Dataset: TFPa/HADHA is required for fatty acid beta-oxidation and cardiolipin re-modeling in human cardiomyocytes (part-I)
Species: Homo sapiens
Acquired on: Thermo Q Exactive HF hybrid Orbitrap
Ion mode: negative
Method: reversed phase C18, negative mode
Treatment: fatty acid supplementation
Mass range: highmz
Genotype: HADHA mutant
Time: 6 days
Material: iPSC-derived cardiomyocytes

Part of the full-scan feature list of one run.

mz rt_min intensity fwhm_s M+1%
1501.0480 4.22 3.4e4 3 85
1541.0454 4.22 3.0e4 3 -
1704.0649 4.22 2.4e4 4 94
1203.7241 4.22 2.4e4 3 47
1421.0761 4.22 2.2e4 3 53
1666.0802 4.22 9.8e4 3 92
1655.0427 4.22 7.4e4 3 -
1559.0542 4.22 7.2e4 3 -
1686.0978 4.22 4.3e4 3 -
1561.0639 4.22 3.9e4 3 52
1674.0353 4.22 3.1e4 2 -
1605.0207 4.22 2.8e4 4 -
1556.0978 4.22 2.5e4 2 63
1980.2736 4.22 1.9e4 2 -
1592.0385 4.22 8.3e4 3 93
1611.0768 4.22 5.1e4 3 82
1728.0513 4.22 3.0e4 3 103
1689.9943 4.22 2.0e4 3 -
1477.0463 4.23 9.5e4 2 96
1628.0106 4.23 7.8e4 3 95
1735.0700 4.23 3.6e4 3 -
1757.1072 4.23 2.2e4 1 -
1420.0728 4.23 2.2e4 3 -
1675.0398 4.23 2.8e4 3 -
1608.0621 4.24 5.6e4 3 115
1586.0886 4.24 5.6e4 2 72
1607.0476 4.24 2.9e4 6 -
1277.7146 4.24 9.0e4 3 75
1304.7321 4.24 2.9e4 3 -
1305.7376 4.25 1.7e4 3 -
1288.7591 4.26 2.6e4 4 -
1301.7601 4.26 8.1e4 3 72
1323.7453 4.26 2.1e4 3 70
1656.0585 4.27 1.1e5 3 -
1738.0591 4.27 2.6e4 4 -
1205.7545 4.28 1.1e5 4 78
1657.0609 4.28 1.0e5 6 -
1527.0657 4.28 5.6e4 3 95
1739.0621 4.28 2.5e4 3 -
1801.0199 4.28 2.5e4 3 -
1740.0356 4.28 2.3e4 9 -
1714.0146 4.28 2.2e4 6 -
1678.0477 4.28 1.8e4 7 -
1645.0553 4.28 4.7e4 5 -
1584.0583 4.28 3.7e4 2 106
1824.0610 4.28 3.6e4 3 91
1827.0411 4.28 2.7e4 3 88
1681.0716 4.28 2.0e4 3 -
1563.0496 4.29 9.4e4 3 102
1692.0401 4.29 6.8e4 2 -
1553.0795 4.29 3.5e4 3 -
1699.0581 4.29 2.8e4 2 -
1606.0369 4.29 2.3e4 3 -
1800.0141 4.29 2.4e4 3 -
1513.0312 4.29 1.9e4 3 78
1554.0842 4.29 3.1e4 3 48
1667.0331 4.29 2.0e4 3 -
1620.0445 4.30 2.2e4 3 -
1792.0772 4.30 2.8e4 4 102
1768.0733 4.31 1.2e5 4 107
1639.0856 4.31 7.7e4 6 96
1231.7690 4.31 7.6e4 3 71
1791.0694 4.31 2.4e4 4 -
1851.0831 4.31 2.7e4 4 -
1797.1058 4.32 1.3e5 2 -
1589.0647 4.32 1.2e5 3 96
1718.0560 4.32 8.8e4 3 115
1708.0908 4.32 7.2e4 3 97
1876.0910 4.32 6.3e4 2 98
1852.0538 4.32 4.0e4 3 85
1879.0789 4.32 3.3e4 2 67
1741.0366 4.32 2.9e4 9 -
1850.0732 4.32 2.8e4 5 -
1668.0324 4.32 2.6e4 4 -
1790.0685 4.32 2.5e4 4 -
1892.0570 4.32 1.9e4 2 81
1680.0804 4.32 1.8e4 8 -
1820.1036 4.32 7.0e4 3 -
1656.1044 4.32 2.5e4 2 -
1829.0427 4.32 2.3e4 4 -
1803.0288 4.32 2.2e4 7 -
1732.0938 4.32 2.1e4 4 98
1870.0715 4.32 1.9e4 3 -
1816.0746 4.33 2.8e4 2 108
1574.0997 4.34 1.2e5 2 99
1710.1076 4.34 8.6e4 3 82
1821.1084 4.34 7.3e4 2 57
1646.0610 4.34 6.5e4 5 -
1539.0475 4.34 5.1e4 4 -
1600.1084 4.34 4.8e4 2 77
1583.0253 4.34 3.5e4 3 -
1759.0284 4.34 2.9e4 3 140
1523.0816 4.34 2.9e4 2 -
1804.0307 4.34 2.4e4 4 -
1802.0199 4.34 2.4e4 7 -
1538.0404 4.34 2.1e4 3 -
1624.0938 4.34 1.9e4 2 94
1679.0641 4.34 1.9e4 7 -
1643.0254 4.34 1.9e4 5 94
1813.0617 4.34 1.9e4 3 53
1908.0761 4.34 1.8e4 2 74
1810.0598 4.34 1.7e4 3 -
1545.0620 4.34 1.7e4 2 101
1610.0721 4.34 1.1e5 2 92
1765.0500 4.34 9.5e4 4 119
1524.0852 4.34 7.1e4 2 89
1826.0725 4.34 6.0e4 4 98
1621.0519 4.34 5.5e4 3 110
1571.0362 4.34 3.2e4 2 67
1606.1273 4.34 3.0e4 2 77
1847.0514 4.34 2.1e4 5 131
1841.0377 4.34 1.8e4 4 158
1692.0332 4.35 5.6e4 3 -
1714.0187 4.35 2.3e4 3 -
1645.0322 4.35 2.2e4 1 -
1762.0426 4.35 2.0e4 3 -
1587.0433 4.36 4.7e4 3 -
1540.0528 4.36 4.3e4 4 58
1564.0593 4.36 1.0e5 3 -
1715.0252 4.36 8.8e4 3 92
1339.7347 4.36 4.3e4 3 84
1556.1099 4.36 3.1e4 3 65
1323.7143 4.36 2.8e4 2 -
1709.0102 4.36 2.0e4 2 112
1555.0966 4.36 1.8e4 2 -
1793.0486 4.36 1.8e4 3 -
1343.7252 4.36 4.3e4 2 60
1389.7477 4.36 2.2e4 2 -
1624.0359 4.36 1.9e4 2 54
1480.9843 4.36 1.7e4 4 105
1353.7506 4.37 1.4e5 2 73
1367.7669 4.37 1.0e5 2 69
1293.7293 4.37 8.8e4 3 69
1247.7238 4.37 3.6e4 3 68
1582.1270 4.37 3.3e4 2 76
1777.0586 4.37 2.9e4 1 57
1283.7020 4.37 2.8e4 2 82
1375.7319 4.37 2.2e4 2 78
1779.0858 4.37 2.1e4 3 62
1955.2721 4.37 2.0e4 2 123
1385.7272 4.37 1.9e4 2 104
1329.7143 4.37 1.9e4 2 76
1644.1074 4.37 3.4e4 2 -
1390.7516 4.37 1.7e4 2 -
1597.0492 4.38 6.2e4 2 76
1592.0801 4.38 4.1e4 2 -
1509.0109 4.38 2.1e4 3 -
1632.1486 4.39 3.0e4 2 103
1709.0974 4.39 2.9e4 1 -
1893.0618 4.39 2.5e4 1 -
1854.0687 4.39 2.5e4 2 -
1812.0606 4.39 2.1e4 2 -
1379.9911 4.39 2.0e4 17 -
1876.0884 4.39 1.1e5 2 88
1664.1112 4.39 7.2e4 2 -
1534.0123 4.39 6.1e4 2 -
1716.1226 4.39 4.2e4 2 -
1810.0528 4.39 4.0e4 2 -
1862.0752 4.39 2.6e4 2 118
1735.1031 4.39 2.5e4 2 -
1732.1052 4.39 2.4e4 4 117
1736.1223 4.40 1.2e5 4 106
1669.0454 4.40 9.1e4 2 -
1870.0716 4.40 7.2e4 4 93
1760.1077 4.40 6.1e4 2 100
1677.0946 4.40 2.6e4 4 -
1532.0023 4.40 9.3e4 4 -
1775.4091 4.40 7.4e4 3 -
1757.0859 4.40 3.3e4 3 -
1771.6515 4.41 7.4e4 2 90
1218.7459 4.41 1.9e4 2 -
1773.4827 4.41 1.3e5 3 -
1771.7290 4.42 1.4e5 3 83
1770.7051 4.42 6.6e4 2 -
1684.4129 4.42 2.9e4 2 -
1769.0778 4.43 7.7e4 3 -
1740.0775 4.43 6.1e4 2 68
1772.5642 4.43 5.8e4 3 118
1758.1053 4.43 3.2e4 4 125
1684.0896 4.44 1.4e5 5 110
1523.0553 4.44 5.9e4 1 -
1862.0752 4.44 1.8e4 1 -
1792.0723 4.44 2.1e4 2 -
1820.0998 4.45 9.4e4 2 124
1824.1313 4.45 7.1e4 2 116
1786.1175 4.45 5.1e4 2 129
1631.0365 4.45 5.0e4 6 -
1479.0614 4.45 3.1e4 3 -
1709.0921 4.45 2.4e4 3 -
1719.0586 4.46 1.5e5 2 94
1533.0125 4.46 6.1e4 8 -
1311.7780 4.46 3.1e4 4 87
1479.9784 4.46 2.4e4 9 -
1695.0600 4.46 1.1e5 4 -
1572.0498 4.46 8.2e4 4 114
1277.8088 4.46 6.7e4 3 83
1251.7590 4.46 6.7e4 3 63
1420.9939 4.46 6.5e4 4 -
1546.0574 4.46 5.8e4 3 111
1645.0401 4.46 4.7e4 3 -
1502.0580 4.46 4.4e4 4 -
1506.0846 4.46 4.1e4 3 -
1580.1020 4.46 4.1e4 5 -
1447.0110 4.46 3.8e4 4 76
1393.9724 4.46 3.5e4 3 -
1734.0962 4.46 3.3e4 3 74
1742.0497 4.46 2.4e4 2 -
1484.0108 4.46 1.7e4 3 -
1540.0585 4.47 1.3e5 3 88
1563.0602 4.47 7.7e4 3 -
1466.0849 4.47 6.2e4 3 115
1620.1031 4.47 6.1e4 3 -
1596.0461 4.47 5.3e4 2 -
1257.7846 4.47 4.5e4 4 77
1516.0584 4.47 4.4e4 6 -
1682.0756 4.47 4.3e4 3 107
1485.0168 4.47 3.6e4 3 66
1478.0565 4.47 3.3e4 3 -
1225.7838 4.49 4.5e4 3 79
1595.0208 4.49 2.5e4 2 -
1246.8344 4.49 2.0e4 2 -
1632.0506 4.49 1.1e5 4 100
1557.0239 4.49 9.3e4 4 -
1419.9890 4.49 8.1e4 4 -
1497.2731 4.49 4.9e4 3 60
1603.0032 4.49 3.1e4 3 115
1271.8581 4.49 3.0e4 3 112
1694.0373 4.49 2.9e4 6 -
1570.0908 4.49 2.5e4 4 -
1483.0070 4.49 2.3e4 6 -
1571.0480 4.49 1.9e4 2 -
1259.7945 4.49 1.8e4 3 -
1639.0852 4.49 1.4e5 4 53
1670.0476 4.49 1.3e5 5 119
1629.0283 4.49 7.6e4 3 -
1360.9201 4.49 7.5e4 3 78
1495.8199 4.49 6.5e4 2 -
1620.0397 4.49 6.1e4 6 125
1531.0083 4.49 5.8e4 3 -
1421.9988 4.49 5.7e4 3 50
1517.0584 4.49 4.7e4 6 -
1477.0469 4.49 4.1e4 3 -
1394.0593 4.49 3.0e4 3 117
1728.1305 4.49 2.7e4 3 -
1495.7548 4.49 2.3e4 2 273
1715.0378 4.49 2.2e4 4 -
1708.0203 4.49 2.2e4 2 66
1579.0048 4.49 2.1e4 4 -
1394.9751 4.49 2.1e4 4 79
1301.0246 4.49 1.9e4 2 109
1734.0216 4.49 1.9e4 2 -
1595.0975 4.50 4.9e4 3 -
1251.8009 4.50 2.9e4 2 -
1717.0384 4.50 2.3e4 7 -
1728.1126 4.50 1.9e4 8 -
1771.2023 4.50 5.3e4 2 93
1692.0300 4.50 3.1e4 4 -
1712.0275 4.50 2.1e4 1 -
1579.9889 4.50 1.9e4 4 -
1630.0286 4.50 7.4e4 2 -
1522.0546 4.50 6.3e4 3 88
1714.0321 4.50 3.6e4 2 -
1863.2247 4.50 1.9e4 3 -
1885.2129 4.50 1.9e4 3 79
1835.2031 4.50 1.7e4 3 -
1767.0641 4.52 2.4e4 5 -
1860.2137 4.52 4.7e4 3 106
1693.0335 4.52 3.4e4 4 -
1740.0446 4.52 2.4e4 4 127
1644.1234 4.52 1.4e5 7 55
1646.0498 4.52 1.2e5 6 -
1664.1046 4.52 8.3e4 7 -
1718.0519 4.52 6.2e4 4 -
1711.1157 4.52 3.6e4 3 -
1571.0246 4.52 2.3e4 3 -
1882.1988 4.52 2.3e4 3 118
1769.0762 4.52 2.0e4 4 -
1709.1232 4.53 2.7e4 4 -
1733.1029 4.53 2.1e4 4 -
1716.0336 4.53 1.9e4 5 -
1628.0913 4.53 2.0e4 4 -
1690.0136 4.54 2.9e4 4 -
1810.1991 4.54 2.3e4 2 99
1668.0301 4.54 3.9e4 4 122
1710.1297 4.54 2.5e4 5 -
1655.0817 4.54 1.8e4 3 -
1543.0740 4.54 7.9e4 7 -
1564.0581 4.54 3.9e4 4 101
1683.0934 4.54 3.3e4 5 -
1251.7544 4.54 2.1e4 2 69
1620.1149 4.54 5.8e4 3 42
1679.1153 4.54 2.2e4 3 87
1606.0995 4.54 2.1e4 3 -
1712.1262 4.55 2.0e4 1 -
1655.1080 4.55 2.5e4 1 -
1632.1137 4.55 2.3e4 2 -
1653.0992 4.55 1.8e4 4 -
1579.1035 4.56 3.1e4 3 -
1596.0326 4.56 6.6e4 3 93
1602.0785 4.56 2.5e4 7 74
1682.0923 4.56 2.2e4 4 -
1581.1044 4.56 2.0e4 3 84
1693.0205 4.56 2.0e4 2 -
1578.0809 4.56 1.9e4 4 -
1657.0639 4.56 1.9e4 2 -
1525.0303 4.56 3.3e4 2 61
1546.0103 4.56 2.1e4 2 87
1572.0189 4.57 3.7e4 1 -
1644.0190 4.57 1.8e4 2 124
1544.0764 4.57 5.9e4 7 64
1518.0552 4.57 4.3e4 2 84
1228.7623 4.57 4.2e4 3 -
1552.0495 4.57 1.9e4 3 -
1605.0181 4.57 1.8e4 2 -
1277.8125 4.58 3.2e4 3 63
1287.7825 4.58 2.7e4 3 64
1557.1056 4.58 1.8e4 3 -
1229.7648 4.58 1.7e4 3 -
1227.7587 4.58 6.0e4 3 -
1521.0914 4.59 2.0e4 1 -
1562.0887 4.59 9.6e4 3 60
1670.1297 4.59 2.1e4 2 63
1612.1175 4.59 2.1e4 1 -
1511.0800 4.59 1.3e5 2 92
1537.0912 4.59 7.7e4 2 -
1529.1328 4.59 6.3e4 2 86
1558.1109 4.59 2.8e4 2 -
1485.0655 4.59 2.3e4 1 -
1501.1140 4.59 2.0e4 3 115
1476.1012 4.59 1.4e5 5 -
1543.1484 4.59 1.2e5 2 82
1439.0612 4.59 1.0e5 2 -
1463.0817 4.59 9.0e4 3 -
1588.1195 4.59 6.0e4 2 86
1523.1161 4.59 5.1e4 5 105
1559.0996 4.59 5.0e4 2 82
1574.1328 4.59 4.7e4 3 91
1486.1283 4.59 4.7e4 5 -
1567.1482 4.59 4.5e4 1 -
1628.1536 4.59 2.7e4 4 -
1552.1196 4.59 1.9e4 3 -
1890.9003 4.59 1.9e4 1 -
1470.0704 4.59 1.8e4 5 -
1614.1390 4.60 5.6e4 4 102
1600.1377 4.60 5.1e4 5 90
1608.1227 4.60 3.9e4 5 79
1550.1411 4.60 3.4e4 5 -
1495.0985 4.60 3.2e4 2 -
1840.8985 4.60 2.6e4 3 -
1892.3955 4.60 2.2e4 1 -
1841.3950 4.60 2.1e4 5 -
1861.9036 4.60 1.8e4 4 -
1416.0643 4.60 1.7e4 3 65
1855.4018 4.60 2.1e4 4 -
1892.9098 4.60 1.9e4 4 -
1833.8961 4.60 1.8e4 3 -
1404.1279 4.60 6.4e4 5 95
1839.4015 4.60 3.5e4 5 -
1865.4058 4.60 2.7e4 4 105
1888.9152 4.60 2.0e4 4 -
1861.4058 4.60 1.9e4 4 -
1446.6135 4.61 1.1e5 4 223
1443.1075 4.61 9.2e4 5 47
1434.6079 4.61 4.5e4 4 -
1508.1836 4.61 4.3e4 4 -
1852.4066 4.61 4.0e4 5 -
1427.6160 4.61 3.5e4 3 -
1321.0443 4.61 3.5e4 5 35
1813.4022 4.61 3.4e4 4 -
1877.9067 4.61 2.6e4 4 -
1863.8992 4.61 2.6e4 5 111
1846.4010 4.61 2.5e4 4 -
1788.4104 4.61 2.5e4 3 36
1883.4096 4.61 2.2e4 4 110
1335.0605 4.61 2.1e4 4 -
1855.9053 4.61 1.9e4 4 -
1874.4084 4.61 1.9e4 4 -
1319.0381 4.61 9.2e4 5 -
1471.6185 4.61 8.5e4 4 188
1434.1068 4.61 5.4e4 4 59
1448.6200 4.61 5.1e4 4 27
1624.2016 4.61 2.8e4 5 59
1832.8997 4.61 2.3e4 4 -
1857.9223 4.61 5.5e4 3 80
1797.4022 4.61 4.4e4 3 162
1858.4181 4.61 4.0e4 4 -
1839.8996 4.61 2.9e4 5 -
1391.1168 4.61 2.9e4 3 46
1881.9138 4.61 2.8e4 4 -
1840.3978 4.61 2.6e4 5 -
1862.4044 4.61 2.4e4 5 112
1873.9120 4.61 2.2e4 4 82
1485.6070 4.61 2.1e4 3 -
1773.9005 4.61 1.8e4 3 120
1889.9166 4.61 1.8e4 2 133
1784.8835 4.61 1.7e4 1 296
1815.4288 4.62 1.0e5 3 266
1822.9039 4.62 9.8e4 3 127
1426.6110 4.62 8.8e4 3 -
1427.1146 4.62 7.4e4 3 24
